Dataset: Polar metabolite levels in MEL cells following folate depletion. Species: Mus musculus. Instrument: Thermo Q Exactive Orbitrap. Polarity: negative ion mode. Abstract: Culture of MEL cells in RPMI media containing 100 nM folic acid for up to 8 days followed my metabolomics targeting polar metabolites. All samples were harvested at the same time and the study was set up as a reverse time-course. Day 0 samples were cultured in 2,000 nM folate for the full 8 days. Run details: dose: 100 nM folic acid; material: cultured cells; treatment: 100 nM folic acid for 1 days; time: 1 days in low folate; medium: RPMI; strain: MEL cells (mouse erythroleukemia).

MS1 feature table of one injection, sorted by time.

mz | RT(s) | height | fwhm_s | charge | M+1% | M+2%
603.773 | 1175 | 1.3e5 | 6 | - | - | -
474.808 | 1175 | 1.1e5 | 9 | - | - | -
872.654 | 1175 | 1.1e5 | 6 | - | - | -
326.910 | 1175 | 1.1e5 | 12 | - | - | -
477.813 | 1175 | 9.0e4 | 6 | - | - | -
140.966 | 1175 | 8.6e4 | 22 | - | - | -
978.618 | 1175 | 6.9e4 | 6 | - | - | -
394.862 | 1175 | 5.3e4 | 7 | - | - | -
308.883 | 1175 | 5.2e4 | 12 | - | - | -
135.045 | 1175 | 3.4e4 | 20 | - | - | -
94.993 | 1177 | 5.3e5 | 24 | - | - | -
424.830 | 1177 | 3.6e5 | 7 | - | - | -
288.896 | 1177 | 3.2e5 | 13 | - | - | -
371.848 | 1177 | 2.1e5 | 7 | - | - | -
282.904 | 1177 | 1.5e5 | 13 | - | - | -
516.800 | 1177 | 1.5e5 | 9 | - | - | -
766.689 | 1177 | 1.1e5 | 6 | - | - | -
388.868 | 1177 | 6.6e4 | 13 | - | - | -
485.800 | 1177 | 6.1e4 | 6 | - | - | -
100.991 | 1177 | 5.6e4 | 13 | - | - | -
372.880 | 1177 | 5.6e4 | 7 | - | - | -
646.748 | 1177 | 3.9e4 | 6 | - | - | -
554.757 | 1178 | 3.6e5 | 9 | - | - | -
660.721 | 1178 | 2.0e5 | 7 | - | - | -
594.749 | 1178 | 1.8e5 | 7 | - | - | -
222.924 | 1178 | 1.8e5 | 17 | - | - | -
187.935 | 1178 | 1.5e5 | 13 | - | - | -
286.917 | 1178 | 1.5e5 | 14 | - | - | -
782.663 | 1178 | 1.1e5 | 6 | - | - | -
379.835 | 1178 | 1.1e5 | 7 | - | - | -
238.890 | 1178 | 1.0e5 | 10 | - | - | -
490.782 | 1178 | 1.0e5 | 7 | - | - | -
888.627 | 1178 | 9.9e4 | 4 | - | - | -
253.907 | 1178 | 7.9e4 | 9 | - | - | -
556.755 | 1178 | 7.5e4 | 6 | - | - | -
348.876 | 1178 | 6.5e4 | 12 | - | - | -
387.822 | 1178 | 6.4e4 | 7 | - | - | -
322.896 | 1178 | 6.0e4 | 12 | - | - | -
410.835 | 1178 | 5.2e4 | 6 | - | - | -
278.881 | 1178 | 5.1e4 | 10 | - | - | -
904.600 | 1178 | 4.9e4 | 6 | - | - | -
266.914 | 1178 | 4.7e4 | 10 | - | - | -
140.036 | 1178 | 3.3e4 | 10 | - | - | -
101.020 | 1178 | 2.9e4 | 9 | - | - | -
488.784 | 1179 | 4.1e5 | 7 | - | - | -
570.730 | 1179 | 2.7e5 | 7 | - | - | -
161.958 | 1179 | 2.1e5 | 20 | - | - | -
220.945 | 1179 | 2.1e5 | 12 | - | - | -
110.025 | 1179 | 2.0e5 | 39 | - | - | -
532.774 | 1179 | 1.9e5 | 7 | - | - | -
450.789 | 1179 | 1.9e5 | 9 | - | - | -
180.953 | 1179 | 1.7e5 | 19 | - | - | -
440.804 | 1179 | 1.6e5 | 6 | - | - | -
676.698 | 1179 | 1.3e5 | 7 | - | - | -
610.725 | 1179 | 1.3e5 | 9 | - | - | -
158.951 | 1179 | 1.0e5 | 22 | - | - | -
456.778 | 1179 | 8.3e4 | 16 | - | - | -
388.854 | 1179 | 7.5e4 | 9 | - | - | -
626.698 | 1179 | 7.3e4 | 9 | - | - | -
358.858 | 1179 | 6.9e4 | 16 | - | - | -
404.842 | 1179 | 5.6e4 | 12 | - | - | -
395.809 | 1179 | 4.7e4 | 6 | - | - | -
360.827 | 1179 | 3.6e4 | 13 | - | - | -
304.870 | 1181 | 5.4e5 | 13 | - | - | -
504.758 | 1181 | 3.2e5 | 10 | - | - | -
384.817 | 1181 | 3.1e5 | 12 | - | - | -
216.932 | 1181 | 1.9e5 | 19 | - | - | -
548.747 | 1181 | 1.4e5 | 10 | - | - | -
140.946 | 1181 | 1.0e5 | 22 | - | - | -
588.703 | 1181 | 1.0e5 | 7 | - | - | -
506.756 | 1181 | 8.5e4 | 10 | - | - | -
692.671 | 1181 | 7.7e4 | 6 | - | - | -
572.728 | 1181 | 7.3e4 | 9 | - | - | -
364.850 | 1181 | 7.3e4 | 14 | - | - | -
198.963 | 1181 | 7.1e4 | 19 | - | - | -
269.881 | 1181 | 6.9e4 | 16 | - | - | -
670.687 | 1181 | 5.6e4 | 10 | - | - | -
550.746 | 1181 | 5.4e4 | 9 | - | - | -
710.644 | 1181 | 4.8e4 | 7 | - | - | -
180.933 | 1181 | 4.8e4 | 16 | - | - | -
952.525 | 1181 | 4.7e4 | 6 | - | - | -
936.547 | 1181 | 4.6e4 | 6 | - | - | -
344.854 | 1181 | 4.1e4 | 10 | - | - | -
104.036 | 1181 | 2.8e4 | 9 | - | - | -
586.704 | 1182 | 2.7e5 | 10 | - | - | -
244.932 | 1182 | 1.3e5 | 20 | - | - | -
426.810 | 1182 | 1.2e5 | 12 | - | - | -
306.869 | 1182 | 8.4e4 | 14 | - | - | -
708.645 | 1182 | 8.2e4 | 10 | - | - | -
830.583 | 1182 | 6.8e4 | 7 | - | - | -
325.847 | 1182 | 4.2e4 | 12 | - | - | -
488.810 | 1182 | 3.0e4 | 7 | - | - | -
346.823 | 1182 | 2.7e4 | 13 | - | - | -
520.731 | 1184 | 2.4e5 | 10 | - | - | -
442.784 | 1184 | 2.4e5 | 16 | - | - | -
564.723 | 1184 | 2.1e5 | 12 | - | - | -
404.827 | 1184 | 2.0e5 | 14 | - | - | -
202.941 | 1184 | 1.1e5 | 14 | - | - | -
238.898 | 1184 | 9.9e4 | 23 | - | - | -
686.663 | 1184 | 8.7e4 | 9 | - | - | -
